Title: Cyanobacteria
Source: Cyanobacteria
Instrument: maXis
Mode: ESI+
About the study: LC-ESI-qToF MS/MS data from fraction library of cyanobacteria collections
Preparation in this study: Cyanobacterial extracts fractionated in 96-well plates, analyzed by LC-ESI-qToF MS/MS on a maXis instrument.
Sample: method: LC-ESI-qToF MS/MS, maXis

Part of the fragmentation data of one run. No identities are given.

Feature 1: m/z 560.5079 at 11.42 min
(158.9677,8)
(226.9476,9)
(260.2602,8)
(276.2599,7)
(280.2684,7)
(486.8246,7)
(493.1246,8)
(528.5627,6)
(544.5042,5)
(545.2198,6)
(546.5286,10)
(557.5250,7)
(558.4988,11)
(558.5624,36)
(560.5008,100)

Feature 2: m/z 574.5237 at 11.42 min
(142.9404,7)
(218.9186,7)
(226.9446,7)
(258.2349,8)
(284.2911,10)
(370.1566,7)
(371.1721,8)
(437.1398,8)
(473.4449,8)
(507.3469,9)
(553.5422,7)
(556.8808,7)
(572.2934,11)
(572.4274,11)
(572.4995,15)
(572.5389,19)
(572.9078,8)
(574.5156,100)

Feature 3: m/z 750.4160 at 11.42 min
(226.9538,10)
(294.9352,9)
(599.5453,6)
(617.5245,6)
(680.5789,7)
(686.4331,7)
(694.3528,6)
(695.3282,7)
(709.3788,100)
(710.3805,33)
(711.3771,35)
(712.3811,26)
(713.3817,9)
(746.8475,17)
(747.5234,6)
(747.6196,9)
(748.5538,6)
(750.4095,14)

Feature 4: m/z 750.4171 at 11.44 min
(226.9498,4)
(466.5218,5)
(653.3207,5)
(680.5870,4)
(693.3442,6)
(694.3400,4)
(695.3503,5)
(696.3513,4)
(708.4576,4)
(709.3806,100)
(710.3824,75)
(711.3799,59)
(712.3831,22)
(713.3889,9)
(746.8364,4)
(747.5099,5)
(747.8401,4)
(748.4417,4)

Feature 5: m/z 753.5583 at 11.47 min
(226.9459,3)
(618.5438,4)
(621.4110,8)
(622.4165,3)
(685.4282,4)
(693.3561,6)
(695.3460,4)
(709.3813,100)
(710.3819,58)
(711.3784,86)
(712.3834,48)
(713.3894,8)
(714.3919,5)
(750.4068,4)
(750.5775,3)
(751.4992,3)
(751.5396,4)
(753.5486,86)

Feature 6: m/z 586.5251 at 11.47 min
(158.9656,7)
(181.9496,7)
(226.9510,8)
(246.2279,7)
(256.2692,8)
(264.2674,7)
(292.3078,7)
(385.1760,6)
(423.5019,7)
(496.2691,7)
(504.4564,7)
(510.8557,7)
(548.2697,9)
(555.8267,8)
(567.5483,8)
(584.4937,17)
(584.5579,12)
(586.5189,100)

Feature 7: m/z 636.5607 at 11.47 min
(158.9630,59)
(174.1606,8)
(226.9509,67)
(254.0966,10)
(294.9371,13)
(296.3403,10)
(362.9237,46)
(363.9246,13)
(364.9277,12)
(393.2047,9)
(430.9140,28)
(498.9044,12)
(510.5498,9)
(633.4202,17)
(633.4865,9)
(633.5399,18)
(634.5192,8)
(636.5519,100)

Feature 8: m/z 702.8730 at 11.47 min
(158.9633,27)
(208.9404,9)
(226.9512,84)
(227.9628,10)
(294.9475,14)
(362.9292,11)
(400.2182,9)
(430.9124,77)
(431.9216,10)
(466.5382,9)
(498.9091,14)
(566.8842,19)
(635.4224,10)
(636.4465,10)
(636.5535,100)
(637.5551,42)
(639.5491,10)
(700.5931,18)

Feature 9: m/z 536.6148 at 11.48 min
(207.7854,9)
(208.2103,12)
(252.2671,8)
(262.2458,8)
(264.2726,14)
(265.2754,20)
(284.2983,11)
(285.2882,9)
(285.3399,9)
(301.1737,10)
(301.8511,9)
(399.2353,9)
(404.9293,10)
(463.7781,8)
(520.5113,19)
(521.5126,16)
(534.5590,17)
(536.6082,100)

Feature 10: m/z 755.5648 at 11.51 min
(221.2069,5)
(226.9472,6)
(621.4133,7)
(622.5217,5)
(655.2975,6)
(685.4254,6)
(696.3456,10)
(697.3423,5)
(709.3788,5)
(710.3810,47)
(711.3804,100)
(712.3816,58)
(713.0098,7)
(713.3861,10)
(752.3989,5)
(753.4099,6)
(753.5489,90)
(755.5581,29)

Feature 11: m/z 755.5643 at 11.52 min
(354.9006,5)
(618.5406,5)
(622.4171,6)
(668.7305,5)
(694.3439,7)
(695.3443,11)
(696.3544,10)
(708.9065,5)
(709.3786,6)
(710.3835,36)
(711.3795,91)
(712.3835,72)
(713.3834,30)
(714.3849,5)
(751.4054,5)
(752.5515,7)
(753.3995,5)
(753.5482,100)

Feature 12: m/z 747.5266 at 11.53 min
(226.9501,3)
(401.2968,2)
(466.5357,2)
(709.3790,100)
(710.3823,40)
(711.3792,25)
(747.5233,2)

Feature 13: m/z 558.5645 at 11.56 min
(148.0764,89)
(158.9661,100)
(226.9426,71)
(279.1864,67)
(320.3021,67)
(353.0207,87)
(354.9094,69)
(417.0456,78)
(425.9000,78)
(459.5599,75)
(486.2273,67)
(499.3092,87)
(522.7762,91)
(524.3657,84)
(539.1254,80)
(544.4948,89)
(556.5450,71)
(556.8480,85)

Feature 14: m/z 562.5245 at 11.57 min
(148.9380,10)
(158.9649,16)
(202.1547,9)
(226.9505,21)
(231.0985,10)
(326.3474,9)
(362.9257,41)
(414.9883,11)
(430.9124,18)
(498.9056,16)
(514.4466,10)
(526.8262,10)
(529.0212,10)
(546.5267,16)
(547.5142,9)
(559.5701,28)
(560.3834,12)
(560.5029,100)

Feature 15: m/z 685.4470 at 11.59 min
(685.4381,100)

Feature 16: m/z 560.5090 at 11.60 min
(137.0455,57)
(156.9195,73)
(230.9385,62)
(328.8767,70)
(424.0960,94)
(449.2898,57)
(557.5001,56)
(558.5109,100)
(558.5408,40)
(558.5649,98)

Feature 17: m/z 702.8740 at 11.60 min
(158.9641,66)
(226.9517,84)
(362.9264,26)
(430.9131,100)
(430.9892,13)
(431.9080,22)
(432.9116,14)
(498.9014,36)
(563.5393,11)
(566.8858,11)
(633.4179,13)
(635.4234,19)
(636.5468,28)
(663.4672,21)
(685.4347,10)
(686.4330,14)
(699.5072,17)
(700.5785,22)

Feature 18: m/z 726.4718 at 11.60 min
(685.4376,100)
(686.4401,39)
(687.4434,12)

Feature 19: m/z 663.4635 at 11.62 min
(122.0921,10)
(307.1154,12)
(362.9329,25)
(383.1427,27)
(384.1446,10)
(439.2010,39)
(440.2081,22)
(495.2667,100)
(496.2669,43)
(498.9052,11)
(551.3246,19)
(592.5219,13)
(593.5640,11)
(607.3875,37)
(608.4036,15)
(614.5016,11)
(621.4012,16)
(661.4609,21)

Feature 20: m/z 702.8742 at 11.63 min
(158.9626,37)
(226.9516,100)
(287.1948,8)
(294.9388,10)
(362.9231,25)
(401.2971,8)
(430.9141,63)
(498.9035,12)
(551.3205,8)
(563.5191,8)
(566.8939,9)
(610.4134,8)
(636.5535,13)
(637.4286,9)
(637.5545,19)
(685.4316,9)
(699.9952,9)
(700.5924,13)

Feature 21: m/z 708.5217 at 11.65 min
(226.9474,16)
(228.9547,17)
(439.2057,43)
(440.2086,22)
(495.2636,100)
(496.2664,41)
(551.3268,53)
(552.3302,22)
(574.5174,58)
(575.5165,43)
(607.3997,15)
(609.3884,19)
(645.5671,15)
(663.4492,79)
(664.4531,36)
(687.1783,22)
(705.4776,15)
(706.5858,18)

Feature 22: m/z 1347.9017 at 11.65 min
(226.9492,7)
(430.9097,5)
(635.8741,5)
(663.1213,5)
(664.4495,4)
(680.9629,5)
(682.2932,4)
(685.4345,100)
(686.4388,51)
(687.4399,6)
(688.4391,5)
(689.4691,7)
(702.7773,4)
(727.4618,5)
(957.8675,4)
(975.3482,4)
(1034.9213,4)
(1167.3955,4)

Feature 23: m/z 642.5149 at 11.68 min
(158.9619,8)
(164.9245,7)
(226.9512,8)
(246.0990,8)
(305.2692,7)
(401.3006,7)
(437.1888,6)
(503.4896,7)
(516.5061,7)
(574.4444,6)
(574.5127,100)
(575.5161,49)
(576.5204,12)
(576.5768,8)
(583.4360,6)
(607.3824,6)
(639.5171,8)
(640.5273,12)

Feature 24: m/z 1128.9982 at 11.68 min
(233.1144,9)
(302.1510,8)
(317.2106,7)
(362.9324,10)
(394.2429,8)
(430.9101,19)
(465.2750,7)
(466.4636,8)
(466.5325,100)
(467.5339,33)
(468.5384,20)
(469.5335,8)
(566.8875,8)
(574.5129,16)
(575.5195,9)
(580.8262,8)
(693.3699,7)
(1128.9828,14)

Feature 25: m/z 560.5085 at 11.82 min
(226.9506,33)
(227.9261,36)
(245.8963,30)
(262.2486,65)
(272.7065,42)
(289.1847,41)
(308.3035,40)
(318.1331,35)
(528.5067,31)
(532.6340,35)
(546.5233,56)
(547.5228,44)
(557.3793,35)
(557.4790,45)
(558.4246,36)
(558.4973,99)
(558.5491,100)
(558.7241,39)

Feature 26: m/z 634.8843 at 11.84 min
(154.0550,10)
(158.9624,59)
(159.9729,11)
(160.1139,10)
(164.9245,11)
(226.9503,100)
(287.1877,10)
(294.9431,16)
(362.9244,68)
(362.9925,11)
(364.9290,12)
(393.1962,16)
(430.9098,54)
(482.5128,11)
(498.8924,27)
(538.5848,10)
(617.0346,10)
(632.5580,33)

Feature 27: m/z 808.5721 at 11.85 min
(66.9919,7)
(146.1163,100)
(147.1199,11)
(158.9649,7)
(226.9517,15)
(249.1024,10)
(279.1974,7)
(382.2546,7)
(431.9138,8)
(522.5922,6)
(523.3165,9)
(524.3094,6)
(574.5082,11)
(589.5285,6)
(613.4752,6)
(805.5856,19)
(806.5793,11)
(806.6340,11)

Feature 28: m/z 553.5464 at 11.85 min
(222.2211,8)
(250.2500,9)
(252.2682,8)
(253.2676,8)
(264.2674,75)
(265.2714,26)
(270.2798,9)
(278.2813,31)
(282.2786,18)
(296.2909,11)
(516.5091,14)
(517.5086,15)
(534.5232,100)
(535.5266,29)
(536.5301,12)
(550.6302,9)
(551.4985,13)
(551.6309,17)

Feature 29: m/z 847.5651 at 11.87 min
(158.9623,10)
(226.9521,16)
(294.9404,14)
(313.2711,23)
(314.2794,17)
(426.2582,12)
(523.3177,11)
(524.3286,11)
(537.3033,11)
(574.5265,16)
(770.5178,10)
(779.5648,100)
(780.5659,41)
(781.5677,25)
(781.6706,10)
(844.6008,11)
(844.6389,25)
(845.1122,14)

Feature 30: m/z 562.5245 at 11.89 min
(107.0767,4)
(158.9609,4)
(226.9488,9)
(250.2572,4)
(254.2845,3)
(262.2518,13)
(282.2817,4)
(362.9285,9)
(430.9129,10)
(466.5420,4)
(516.5150,3)
(528.5182,7)
(546.5215,24)
(547.5298,17)
(559.3729,6)
(560.3957,7)
(560.5023,23)
(562.5169,100)

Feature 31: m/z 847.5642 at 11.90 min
(226.9517,12)
(306.1747,7)
(307.2588,7)
(315.1869,7)
(466.5420,7)
(475.3271,7)
(497.3094,18)
(498.3128,12)
(523.3251,15)
(647.4614,7)
(779.5648,100)
(780.5693,60)
(781.5739,24)
(801.5446,17)
(844.1146,7)
(845.5495,12)
(845.5972,10)
(845.6617,7)

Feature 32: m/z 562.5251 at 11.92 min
(121.1000,20)
(158.9636,39)
(212.9696,16)
(226.9487,36)
(234.2191,14)
(262.2530,70)
(262.2918,16)
(284.2904,13)
(289.9142,18)
(408.8840,14)
(430.9203,24)
(527.3008,14)
(534.3903,14)
(546.5193,86)
(547.5311,17)
(558.5032,13)
(559.5808,13)
(560.4963,100)

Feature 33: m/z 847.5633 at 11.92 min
(158.0756,5)
(299.0709,6)
(362.9246,5)
(497.3133,9)
(518.3855,5)
(522.5953,7)
(523.3226,5)
(523.5917,5)
(524.3278,6)
(779.5650,100)
(780.5649,69)
(781.5771,14)
(801.5542,5)
(844.6564,9)
(845.0940,4)
(845.5623,7)
(845.6815,6)
(847.5582,5)

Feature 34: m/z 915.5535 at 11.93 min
(205.0826,9)
(256.3131,8)
(298.2271,9)
(341.9319,9)
(456.8337,8)
(497.3127,13)
(501.3442,8)
(523.3155,11)
(524.3146,11)
(617.5594,8)
(632.2264,8)
(683.4487,8)
(779.3764,10)
(779.5662,100)
(780.5670,50)
(781.5671,49)
(911.6523,12)
(913.6784,8)

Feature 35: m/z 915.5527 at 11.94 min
(206.1872,6)
(216.9148,6)
(245.1231,6)
(318.1583,7)
(347.2746,6)
(497.3091,14)
(523.3342,8)
(637.2626,6)
(709.0873,6)
(779.5620,100)
(780.5684,49)
(781.5687,21)
(789.9753,6)
(852.6445,7)
(911.6213,6)
(912.6259,9)
(913.7386,7)
(913.8230,7)

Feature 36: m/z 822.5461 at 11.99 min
(101.0245,4)
(470.2972,9)
(497.3071,20)
(519.3021,4)
(525.3392,4)
(537.3093,4)
(547.4831,5)
(551.5083,6)
(578.4820,4)
(753.4540,6)
(753.5474,100)
(754.5517,67)
(754.6935,6)
(755.5615,20)
(756.5495,8)
(776.5397,7)
(819.5803,14)
(820.5701,8)

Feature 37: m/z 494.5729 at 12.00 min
(147.1074,4)
(158.9630,9)
(222.9183,4)
(226.1213,5)
(226.9498,17)
(242.3021,4)
(243.2790,5)
(284.2985,5)
(289.9105,6)
(294.9408,3)
(362.9266,4)
(414.2914,6)
(415.0047,4)
(449.3106,5)
(455.3213,4)
(492.5456,11)
(492.5910,4)
(494.5669,100)

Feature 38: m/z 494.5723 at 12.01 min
(226.9501,16)
(234.1065,2)
(242.2814,2)
(243.2818,2)
(255.2850,2)
(268.2419,2)
(270.3093,3)
(289.1375,2)
(289.1680,2)
(362.9220,3)
(391.0252,2)
(406.2323,2)
(426.1593,2)
(430.9181,2)
(453.3649,2)
(467.4878,2)
(492.5483,6)
(494.5656,100)

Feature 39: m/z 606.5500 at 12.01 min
(141.1246,5)
(155.0598,5)
(217.1933,5)
(325.2837,7)
(351.3254,5)
(355.1896,4)
(437.1586,5)
(444.3917,5)
(469.1676,5)
(488.4512,5)
(553.5942,5)
(569.3795,8)
(577.8303,5)
(590.5551,5)
(603.4028,7)
(604.4151,6)
(604.5266,67)
(606.5416,100)

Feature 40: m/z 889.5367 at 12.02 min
(229.1449,12)
(328.8905,12)
(347.1818,11)
(483.8259,11)
(497.3082,19)
(539.2423,27)
(545.4387,13)
(753.5513,100)
(754.5545,94)
(755.5458,38)
(756.5483,16)
(775.5253,11)
(877.6233,12)
(885.5516,12)
(885.6621,16)
(886.5565,21)
(887.5729,17)
(887.6605,27)

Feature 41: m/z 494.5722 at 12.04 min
(106.9479,13)
(149.1489,14)
(226.9522,100)
(243.2936,15)
(254.2781,14)
(269.0993,14)
(270.3109,38)
(277.7214,12)
(294.9530,18)
(302.7149,13)
(362.9261,38)
(430.9077,14)
(439.2074,14)
(464.5264,14)
(491.2870,13)
(491.4149,13)
(492.5421,56)
(493.0487,14)

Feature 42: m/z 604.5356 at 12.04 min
(176.1327,66)
(226.9536,58)
(254.2837,59)
(255.2876,49)
(296.3185,54)
(389.2716,44)
(430.9295,55)
(434.7307,75)
(469.3692,54)
(503.3462,72)
(535.3588,46)
(536.3971,63)
(539.2681,68)
(601.5275,96)
(602.4553,87)
(602.4946,100)
(602.5289,48)
(602.6166,82)

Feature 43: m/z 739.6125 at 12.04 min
(175.1462,10)
(203.1543,10)
(263.0801,12)
(430.9104,8)
(433.4079,9)
(463.8875,11)
(465.3036,8)
(473.3186,10)
(599.8660,9)
(604.5245,19)
(605.5236,21)
(606.4208,11)
(606.5438,17)
(674.4237,8)
(735.5773,17)
(736.4938,17)
(736.5399,9)
(739.6049,100)

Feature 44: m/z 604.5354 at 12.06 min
(211.2130,4)
(226.9494,9)
(279.1931,6)
(284.2901,4)
(327.1455,4)
(336.9229,4)
(430.9136,4)
(438.2159,4)
(471.1826,4)
(520.5752,4)
(535.7758,4)
(568.6614,4)
(569.8582,5)
(590.5262,4)
(601.5371,4)
(602.4874,5)
(602.5361,9)
(604.5266,100)

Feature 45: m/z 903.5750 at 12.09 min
(158.9610,15)
(226.9503,100)
(362.9275,21)
(430.9064,21)
(520.2404,21)
(521.2444,15)
(537.2310,14)
(548.2811,15)
(566.8851,19)
(575.2778,14)
(607.2560,13)
(625.2640,14)
(626.2607,14)
(634.8679,13)
(702.8613,22)
(770.8472,15)
(832.6279,19)
(903.5668,27)

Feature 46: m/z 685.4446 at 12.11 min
(331.2552,71)
(344.8899,95)
(379.9198,65)
(381.2555,87)
(384.9212,73)
(402.0868,85)
(407.9307,100)
(413.0883,82)
(430.9179,84)
(431.2195,71)
(478.2513,73)
(550.5449,75)
(607.2653,93)
(617.5345,71)
(641.5336,85)
(681.9612,69)
(682.4692,75)
(682.5742,96)

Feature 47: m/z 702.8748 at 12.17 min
(158.9617,33)
(226.9499,100)
(362.9230,50)
(430.9108,75)
(431.9200,11)
(498.9028,20)
(522.6359,12)
(563.5210,12)
(566.8895,12)
(567.8886,11)
(635.4331,16)
(636.4297,16)
(636.5515,24)
(637.4284,16)
(637.5493,18)
(699.5757,13)
(700.5414,14)
(700.5917,16)

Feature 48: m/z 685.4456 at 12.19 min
(226.9537,3)
(243.9407,2)
(291.0532,2)
(433.3473,2)
(495.3292,3)
(521.5815,2)
(523.6096,2)
(535.9705,2)
(546.9837,3)
(630.5721,2)
(651.4078,2)
(664.4514,2)
(682.1132,2)
(682.5309,3)
(683.5341,2)
(683.6024,2)
(683.6475,2)
(685.4357,100)

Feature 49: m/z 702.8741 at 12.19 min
(158.9629,43)
(211.0919,7)
(212.1313,8)
(214.0896,7)
(226.9522,100)
(362.9208,25)
(386.2859,8)
(399.3424,10)
(430.9134,46)
(498.8963,33)
(562.5093,9)
(566.8901,20)
(631.5449,8)
(635.4341,16)
(637.5466,11)
(698.5715,7)
(699.5669,11)
(700.5852,9)

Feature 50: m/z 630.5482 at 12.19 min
(158.9645,28)
(226.9528,67)
(271.9023,11)
(282.3186,8)
(326.2972,8)
(362.9244,40)
(371.0923,10)
(384.2271,9)
(393.1997,10)
(430.9137,16)
(518.2957,9)
(558.8287,9)
(560.4890,9)
(562.5229,38)
(563.5161,32)
(627.4789,19)
(628.5365,22)
(630.5403,100)

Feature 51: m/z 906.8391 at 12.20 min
(208.2072,11)
(226.9500,100)
(362.9224,28)
(430.9137,15)
(498.9040,17)
(539.2708,12)
(566.8898,22)
(634.8746,19)
(635.4404,22)
(635.9025,14)
(661.2993,13)
(702.8575,26)
(770.8432,27)
(771.4156,12)
(771.8652,12)
(781.5907,11)
(903.5693,13)
(904.5653,14)

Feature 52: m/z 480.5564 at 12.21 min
(106.9482,4)
(184.0980,8)
(226.9508,5)
(256.2976,8)
(266.0949,5)
(333.1636,4)
(411.1694,4)
(414.9799,5)
(421.2310,4)
(439.1426,4)
(440.1559,6)
(441.1276,5)
(441.2950,4)
(478.5259,6)
(480.5511,100)

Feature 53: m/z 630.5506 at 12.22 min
(158.9619,48)
(226.9504,100)
(227.9594,18)
(294.9435,15)
(305.1654,14)
(362.9263,46)
(379.1977,26)
(430.9106,84)
(498.9082,24)
(560.4966,23)
(561.4970,16)
(562.3389,17)
(562.5127,39)
(566.8808,15)
(581.0549,14)
(599.3754,17)
(614.5266,27)
(628.3947,18)

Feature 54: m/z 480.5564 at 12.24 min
(158.9755,7)
(301.1873,8)
(356.2411,7)
(374.0542,4)
(411.8198,5)
(413.2549,6)
(439.1714,5)
(464.4558,4)
(478.3913,12)
(480.5500,100)

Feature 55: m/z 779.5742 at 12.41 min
(158.9569,35)
(226.9516,100)
(313.2711,20)
(362.9250,17)
(369.2178,16)
(442.8782,16)
(497.3089,77)
(498.3158,37)
(511.8811,16)
(523.3249,29)
(524.3209,15)
(642.5341,22)
(702.5925,16)
(776.6047,16)
(776.6887,29)
(777.5533,37)
(777.5986,22)
(777.6877,20)

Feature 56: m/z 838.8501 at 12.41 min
(158.9619,22)
(223.2063,9)
(226.9506,100)
(362.9268,14)
(420.2061,12)
(430.9137,34)
(492.3253,9)
(544.4709,13)
(545.5269,9)
(552.2696,8)
(566.8867,34)
(574.5081,10)
(584.4563,9)
(634.8690,22)
(702.8602,16)
(703.6051,9)
(767.6414,8)
(776.6396,9)

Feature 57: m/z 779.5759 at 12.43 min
(142.9393,66)
(158.9634,100)
(226.9525,79)
(339.0714,52)
(351.6914,72)
(362.9264,47)
(381.8858,52)
(447.2539,55)
(462.8821,59)
(497.3054,55)
(498.3028,49)
(523.3179,81)
(524.6084,47)
(640.4058,47)
(646.4438,48)
(711.1166,49)
(736.8019,51)
(777.5406,48)

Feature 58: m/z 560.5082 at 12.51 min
(130.1242,29)
(158.9681,27)
(226.9530,60)
(279.2013,23)
(281.2063,22)
(286.9088,24)
(290.2459,23)
(338.2879,23)
(362.9244,23)
(426.8796,23)
(427.1634,26)
(438.4964,23)
(493.8999,28)
(546.4988,23)
(557.4462,23)
(557.4902,40)
(558.4915,41)
(558.5549,100)
